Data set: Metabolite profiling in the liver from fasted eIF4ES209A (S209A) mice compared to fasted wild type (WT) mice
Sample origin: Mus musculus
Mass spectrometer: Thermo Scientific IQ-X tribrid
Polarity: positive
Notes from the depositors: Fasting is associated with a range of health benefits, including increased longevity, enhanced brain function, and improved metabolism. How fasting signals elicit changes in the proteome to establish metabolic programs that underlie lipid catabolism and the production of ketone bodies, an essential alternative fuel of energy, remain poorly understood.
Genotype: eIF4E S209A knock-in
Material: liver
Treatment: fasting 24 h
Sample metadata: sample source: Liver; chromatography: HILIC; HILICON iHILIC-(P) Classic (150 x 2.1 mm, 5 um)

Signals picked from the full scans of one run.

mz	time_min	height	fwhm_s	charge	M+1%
126.103	3.96	3.2e4	46	-	-
284.134	3.96	3.1e4	29	-	-
313.197	3.96	2.9e4	12	-	-
179.093	3.96	2.9e4	9	-	-
115.063	3.98	2.4e5	11	-	-
332.207	3.98	4.6e4	18	-	-
228.123	3.98	4.3e4	18	-	-
325.154	4.01	4.3e5	11	1	13
88.076	4.01	4.0e5	14	1	5
186.087	4.01	1.1e5	12	-	-
136.048	4.01	7.3e4	11	-	-
114.074	4.01	4.8e4	11	-	-
786.600	4.06	3.4e5	17	1	43
400.343	4.06	2.4e5	6	-	-
583.325	4.06	2.2e5	8	-	-
454.294	4.06	1.7e5	18	-	-
426.359	4.06	1.5e5	11	-	-
189.124	4.06	1.3e5	6	-	-
531.409	4.06	1.1e5	17	-	-
811.604	4.06	9.9e4	18	-	-
732.554	4.06	6.5e4	17	-	-
792.553	4.06	5.8e4	17	-	-
134.027	4.06	5.6e4	11	-	-
730.539	4.06	5.1e4	17	-	-
175.108	4.06	3.9e4	14	-	-
351.177	4.06	3.6e4	18	-	-
174.076	4.09	4.7e4	14	-	-
181.053	4.09	4.5e4	9	-	-
162.076	4.11	3.1e5	9	1	6
164.038	4.11	8.3e4	11	-	-
262.110	4.11	3.7e4	6	-	-
126.066	4.14	2.1e5	12	-	-
144.066	4.14	1.9e5	9	-	-
231.098	4.14	1.3e5	9	-	-
332.189	4.14	9.4e4	12	1	23
227.184	4.14	7.0e4	18	-	-
146.027	4.14	6.7e4	12	-	-
205.064	4.14	5.3e4	9	-	-
222.099	4.14	5.1e4	14	-	-
152.071	4.14	5.0e4	14	-	-
117.102	4.14	4.6e4	15	-	-
176.092	4.14	4.3e4	12	-	-
449.196	4.14	3.6e4	15	-	-
460.379	4.14	3.1e4	34	-	-
219.098	4.14	3.0e4	8	-	-
209.103	4.14	3.0e4	29	-	-
328.140	4.16	2.9e5	9	1	16
169.097	4.16	2.3e5	15	1	10
192.069	4.16	7.8e4	9	-	-
232.064	4.16	5.9e4	9	-	-
487.215	4.16	5.0e4	8	-	-
482.181	4.16	4.7e4	6	-	-
828.552	4.16	3.8e4	15	1	70
315.158	4.16	3.4e4	12	-	-
293.075	4.16	3.3e4	8	-	-
201.087	4.16	2.9e4	9	-	-
130.123	4.19	2.0e5	9	-	-
130.061	4.19	1.9e5	9	-	-
834.600	4.19	1.8e5	17	1	47
810.600	4.19	1.7e5	15	-	-
334.114	4.19	1.0e5	11	-	-
352.125	4.19	9.6e4	11	-	-
212.086	4.19	8.4e4	26	-	-
381.188	4.19	7.5e4	9	-	-
195.088	4.19	6.1e4	37	-	-
87.055	4.19	5.5e4	12	-	-
316.103	4.19	3.7e4	11	-	-
258.145	4.19	3.6e4	9	-	-
212.080	4.19	3.2e4	18	-	-
229.118	4.19	3.1e4	17	-	-
146.118	4.21	3.4e5	9	1	10
139.098	4.21	3.1e5	9	-	-
185.627	4.21	2.9e5	129	-	-
576.296	4.21	2.4e5	17	1	26
780.554	4.21	2.4e5	15	1	49
232.129	4.21	1.9e5	12	-	-
250.129	4.21	1.8e5	8	-	-
832.585	4.21	1.5e5	11	1	54
113.035	4.21	1.4e5	9	-	-
804.554	4.21	1.1e5	11	1	51
212.083	4.21	1.0e5	104	-	-
214.100	4.21	1.0e5	55	-	-
139.050	4.21	8.4e4	12	-	-
242.114	4.21	7.0e4	11	-	-
195.049	4.21	6.0e4	8	-	-
830.569	4.21	5.8e4	18	-	-
374.107	4.21	5.6e4	11	-	-
236.132	4.21	4.0e4	9	-	-
415.172	4.21	3.8e4	8	-	-
211.023	4.21	3.8e4	9	-	-
248.150	4.21	3.7e4	17	-	-
123.085	4.21	3.4e4	12	-	-
264.196	4.21	3.3e4	15	-	-
234.134	4.21	3.2e4	11	-	-
216.067	4.21	3.1e4	11	-	-
207.113	4.24	2.8e5	9	1	10
522.356	4.24	2.8e5	8	1	28
568.341	4.24	2.1e5	9	1	30
544.340	4.24	2.0e5	6	1	34
426.359	4.24	1.9e5	8	1	27
765.526	4.24	1.4e5	17	-	-
157.061	4.24	1.2e5	8	-	-
740.523	4.24	8.8e4	18	-	-
138.055	4.24	8.7e4	9	-	-
518.323	4.24	8.6e4	9	1	31
330.174	4.24	8.0e4	11	-	-
494.325	4.24	7.2e4	9	-	-
194.048	4.24	6.8e4	6	-	-
768.553	4.24	6.6e4	20	1	56
186.076	4.24	6.5e4	9	-	-
192.102	4.24	5.0e4	11	-	-
510.356	4.24	3.7e4	6	-	-
162.022	4.24	3.6e4	8	-	-
427.140	4.26	4.4e5	9	1	14
173.129	4.26	2.9e5	17	1	7
400.343	4.26	2.7e5	8	1	23
424.343	4.26	2.3e5	8	1	30
398.327	4.26	1.1e5	8	-	-
203.103	4.26	9.1e4	11	-	-
267.059	4.26	7.3e4	6	-	-
239.103	4.26	6.9e4	12	-	-
308.092	4.26	6.5e4	20	-	-
348.239	4.26	5.7e4	11	-	-
445.166	4.26	5.5e4	17	-	-
275.075	4.26	5.3e4	8	-	-
366.192	4.26	5.0e4	9	-	-
260.161	4.26	4.8e4	9	-	-
291.049	4.26	4.7e4	8	-	-
478.147	4.26	4.1e4	6	-	-
316.137	4.26	3.7e4	8	-	-
220.133	4.26	3.6e4	11	-	-
346.223	4.29	3.1e5	9	1	18
276.145	4.29	2.8e5	15	1	15
240.102	4.29	2.4e5	9	-	-
370.247	4.29	1.8e5	66	-	-
638.228	4.29	1.4e5	11	1	27
260.186	4.29	1.3e5	12	-	-
246.170	4.29	1.3e5	11	-	-
372.312	4.29	1.2e5	9	-	-
370.296	4.29	1.0e5	6	-	-
158.109	4.29	8.9e4	8	-	-
533.326	4.29	8.2e4	9	-	-
396.312	4.29	7.6e4	12	-	-
344.280	4.29	7.6e4	6	-	-
361.275	4.29	6.2e4	9	-	-
158.128	4.29	4.5e4	8	-	-
546.283	4.29	3.5e4	26	-	-
290.197	4.29	3.1e4	17	-	-
373.120	4.32	5.3e4	12	-	-
152.057	4.32	5.1e4	11	-	-
256.097	4.32	4.6e4	11	-	-
159.115	4.32	4.2e4	8	-	-
505.243	4.32	3.9e4	11	-	-
116.107	4.32	3.2e4	46	-	-
158.125	4.34	9.7e4	9	-	-
283.129	4.34	5.4e4	15	-	-
226.083	4.39	3.2e5	11	-	-
129.102	4.39	2.7e5	14	1	6
103.032	4.39	1.6e5	9	-	-
624.212	4.39	4.4e4	14	-	-
335.007	4.39	4.1e4	11	-	-
362.122	4.39	3.4e4	6	-	-
764.523	4.42	3.1e5	6	1	50
161.092	4.42	3.1e5	11	-	-
218.126	4.42	2.3e5	11	-	-
218.129	4.42	2.2e5	11	-	-
362.233	4.42	1.4e5	22	1	26
219.137	4.42	1.3e5	9	-	-
85.028	4.42	8.6e4	11	-	-
218.155	4.42	7.9e4	8	-	-
790.538	4.42	7.7e4	8	-	-
159.065	4.42	7.6e4	11	-	-
120.102	4.42	7.5e4	6	-	-
768.554	4.42	6.5e4	8	-	-
348.071	4.42	5.0e4	49	-	-
531.409	4.42	3.8e4	30	-	-
218.163	4.42	3.5e4	6	-	-
276.090	4.42	3.4e4	11	-	-
297.131	4.42	3.4e4	8	-	-
580.273	4.42	3.0e4	5	-	-
137.051	4.44	4.3e5	9	-	-
413.125	4.44	2.8e5	9	1	15
240.109	4.44	1.8e5	14	-	-
197.059	4.44	1.6e5	11	-	-
548.298	4.44	8.3e4	11	-	-
188.068	4.44	6.7e4	8	-	-
120.076	4.44	6.6e4	9	-	-
346.133	4.44	4.0e4	6	-	-
273.085	4.47	4.7e5	8	1	13
149.060	4.47	4.5e5	9	1	11
131.049	4.47	4.4e5	9	1	9
175.079	4.47	2.6e5	9	-	-
107.049	4.47	1.2e5	11	-	-
432.384	4.47	8.0e4	19	1	22
206.102	4.47	7.5e4	9	-	-
615.181	4.47	7.1e4	12	1	40
227.103	4.47	5.5e4	17	-	-
188.092	4.47	4.7e4	9	-	-
91.054	4.47	4.5e4	9	-	-
221.092	4.47	3.8e4	8	-	-
236.113	4.47	3.4e4	8	-	-
165.525	4.47	3.4e4	9	-	-
192.105	4.50	4.5e5	9	1	9
237.087	4.50	3.0e5	9	1	16
166.080	4.50	2.7e5	9	-	-
234.091	4.50	2.1e5	8	-	-
166.097	4.50	1.7e5	33	-	-
167.083	4.50	1.7e5	9	-	-
168.077	4.50	1.7e5	9	-	-
332.146	4.50	8.0e4	9	-	-
461.255	4.50	6.3e4	11	-	-
118.065	4.50	5.3e4	11	-	-
121.078	4.50	4.7e4	9	-	-
270.113	4.50	4.5e4	8	-	-
200.237	4.50	3.2e4	19	-	-
175.002	4.52	3.6e5	11	-	-
228.098	4.52	3.5e5	9	1	14
241.155	4.52	2.7e5	33	1	17
330.060	4.52	2.3e5	9	1	11
242.114	4.52	1.9e5	9	-	-
282.119	4.52	1.5e5	9	-	-
246.170	4.52	6.7e4	8	-	-
307.152	4.52	5.3e4	14	-	-
295.066	4.52	4.5e4	6	-	-
302.025	4.52	4.2e4	9	-	-
204.087	4.52	3.9e4	11	-	-
157.097	4.52	3.8e4	34	-	-
206.048	4.52	3.8e4	8	-	-
350.186	4.55	6.7e4	12	2	33
360.202	4.55	5.3e4	11	-	-
301.140	4.55	4.9e4	9	-	-
414.179	4.55	4.8e4	6	-	-
126.077	4.55	4.7e4	11	-	-
327.142	4.55	3.7e4	6	-	-
319.141	4.57	2.6e5	11	1	13
351.177	4.57	2.3e5	9	1	15
222.043	4.57	1.7e5	9	-	-
298.115	4.57	1.4e5	9	-	-
480.202	4.57	8.0e4	9	1	26
304.151	4.57	7.0e4	9	-	-
221.036	4.57	6.0e4	8	-	-
383.219	4.57	5.1e4	33	-	-
130.061	4.57	5.1e4	28	-	-
231.134	4.57	5.0e4	12	-	-
361.140	4.57	4.2e4	8	-	-
186.088	4.57	3.8e4	9	-	-
264.108	4.57	3.6e4	9	-	-
374.218	4.57	3.2e4	12	-	-
250.051	4.60	2.4e5	20	-	-
173.092	4.60	2.3e5	9	-	-
120.066	4.60	2.0e5	14	-	-
215.103	4.60	1.7e5	11	-	-
239.139	4.60	1.3e5	26	-	-
194.118	4.60	1.3e5	36	-	-
128.071	4.60	1.1e5	23	-	-
155.045	4.60	9.9e4	15	-	-
342.192	4.60	9.6e4	19	1	23
365.208	4.60	9.6e4	33	-	-
254.112	4.60	7.4e4	8	-	-
265.086	4.60	6.2e4	9	-	-
310.202	4.60	6.1e4	36	-	-
146.081	4.60	5.9e4	14	-	-
108.048	4.60	5.5e4	9	-	-
227.139	4.60	4.7e4	28	-	-
612.300	4.60	4.1e4	9	-	-
193.134	4.60	3.9e4	33	-	-
297.160	4.60	3.6e4	34	-	-
274.140	4.60	3.1e4	14	-	-
198.075	4.60	3.0e4	9	-	-
190.108	4.62	3.9e5	39	-	-
269.125	4.62	1.6e5	9	-	-
232.155	4.62	1.1e5	12	-	-
212.084	4.62	9.6e4	33	-	-
212.107	4.62	9.0e4	36	-	-
400.245	4.62	8.8e4	31	1	26
198.079	4.62	7.6e4	8	-	-
235.913	4.62	7.2e4	23	-	-
318.192	4.62	6.2e4	23	-	-
349.179	4.62	5.5e4	14	-	-
274.093	4.62	5.0e4	8	-	-
212.111	4.62	4.8e4	28	-	-
174.186	4.62	4.6e4	16	-	-
333.169	4.62	3.9e4	22	-	-
292.103	4.62	3.8e4	6	-	-
315.158	4.62	3.3e4	23	-	-
324.130	4.62	3.1e4	6	-	-
253.117	4.65	3.6e5	11	-	-
146.980	4.65	3.0e5	33	-	-
270.120	4.65	2.5e5	11	-	-
110.071	4.65	2.1e5	11	-	-
241.080	4.65	2.0e5	9	-	-
254.125	4.65	1.7e5	9	-	-
180.077	4.65	1.6e5	9	-	-
573.175	4.65	1.2e5	9	1	24
199.085	4.65	1.2e5	9	-	-
323.146	4.65	1.0e5	11	-	-
156.077	4.65	9.4e4	14	-	-
152.082	4.65	8.4e4	11	-	-
257.054	4.65	7.0e4	9	-	-
202.071	4.65	7.0e4	9	-	-
184.061	4.65	5.3e4	11	-	-
269.136	4.65	4.4e4	8	-	-
409.176	4.65	4.1e4	8	-	-
288.145	4.65	3.5e4	14	-	-
226.108	4.65	3.3e4	11	-	-
240.171	4.65	3.3e4	13	-	-
185.627	4.68	2.7e5	34	2	24
198.096	4.68	1.3e5	8	-	-
212.105	4.68	9.8e4	36	-	-
121.966	4.68	8.8e4	28	-	-
451.179	4.68	8.5e4	13	1	19
366.192	4.68	4.8e4	13	-	-
201.087	4.68	4.5e4	9	-	-
104.074	4.68	3.8e4	9	-	-
178.087	4.70	3.1e5	9	1	13
186.113	4.70	2.2e5	9	-	-
144.107	4.70	1.8e5	9	-	-
310.140	4.70	1.1e5	13	-	-
144.095	4.70	9.9e4	9	-	-
144.111	4.70	5.7e4	8	-	-
253.130	4.70	5.2e4	17	-	-
145.986	4.70	3.0e4	34	-	-
162.076	4.73	2.5e5	9	-	-
145.099	4.73	4.9e4	8	-	-
123.964	4.73	4.5e4	25	-	-
100.039	4.73	4.0e4	14	-	-
400.131	4.73	3.9e4	14	-	-
76.039	4.73	3.9e4	8	-	-
84.081	4.73	3.9e4	29	-	-
204.069	4.73	3.3e4	13	-	-
167.082	4.73	3.0e4	22	-	-
255.096	4.75	3.2e5	9	-	-
312.112	4.75	1.6e5	13	-	-
232.119	4.75	1.2e5	13	-	-
271.070	4.75	1.2e5	8	-	-
219.171	4.75	1.0e5	8	-	-
133.061	4.75	8.5e4	8	-	-
210.088	4.75	4.7e4	11	-	-
127.050	4.75	4.7e4	22	-	-
214.108	4.75	4.6e4	11	-	-
103.956	4.75	4.2e4	34	-	-
216.087	4.75	4.1e4	11	-	-
839.663	4.75	4.0e4	16	-	-
175.072	4.75	3.9e4	8	-	-
786.436	4.75	3.5e4	11	2	73
294.101	4.75	3.4e4	9	-	-
439.187	4.75	3.2e4	6	-	-
117.066	4.75	3.2e4	20	-	-
76.076	4.78	3.2e5	9	-	-
332.208	4.78	2.7e5	11	1	19
423.184	4.78	1.2e5	54	-	-
425.196	4.78	1.2e5	9	-	-
98.071	4.78	1.0e5	6	-	-
105.074	4.78	9.2e4	36	-	-
246.109	4.78	8.4e4	9	-	-
417.199	4.78	7.4e4	9	-	-
164.057	4.78	5.4e4	9	-	-
103.087	4.78	5.1e4	6	-	-
127.123	4.78	4.9e4	9	-	-
285.218	4.78	3.8e4	16	-	-
261.145	4.78	3.3e4	8	-	-
128.082	4.78	3.2e4	23	-	-
268.091	4.78	3.2e4	8	-	-
330.192	4.81	3.8e5	11	1	17
285.084	4.81	3.4e5	9	1	10
86.060	4.81	1.9e5	29	-	-
191.085	4.81	1.7e5	8	1	9
153.041	4.81	1.2e5	9	-	-
234.134	4.81	1.1e5	9	-	-
233.915	4.81	9.2e4	26	-	-
180.102	4.81	6.1e4	19	-	-
216.123	4.81	5.9e4	9	-	-
839.463	4.81	5.7e4	12	-	-
839.864	4.81	4.9e4	8	-	-
236.132	4.81	4.0e4	8	-	-
152.071	4.81	3.9e4	19	-	-
137.065	4.81	3.4e4	34	-	-
372.187	4.81	3.2e4	17	-	-
221.114	4.83	2.3e5	12	1	10
148.061	4.83	2.1e5	9	-	-
304.176	4.83	9.3e4	11	-	-
359.193	4.83	8.8e4	11	-	-
148.097	4.83	6.1e4	11	-	-
88.112	4.83	5.5e4	36	-	-
255.109	4.83	5.4e4	14	-	-
267.134	4.83	5.1e4	8	-	-
143.082	4.86	2.4e5	11	-	-
292.151	4.86	2.2e5	9	1	13
144.066	4.86	2.1e5	11	-	-
322.107	4.86	1.9e5	11	1	13
189.095	4.86	1.7e5	9	-	-
102.055	4.86	1.6e5	11	-	-
570.192	4.86	1.2e5	15	1	26
304.158	4.86	1.2e5	12	1	24
189.074	4.86	6.6e4	8	-	-
399.150	4.86	6.4e4	8	-	-
213.124	4.86	4.8e4	28	-	-
839.262	4.86	4.6e4	14	-	-
462.168	4.86	4.3e4	12	-	-
414.261	4.86	4.0e4	11	-	-
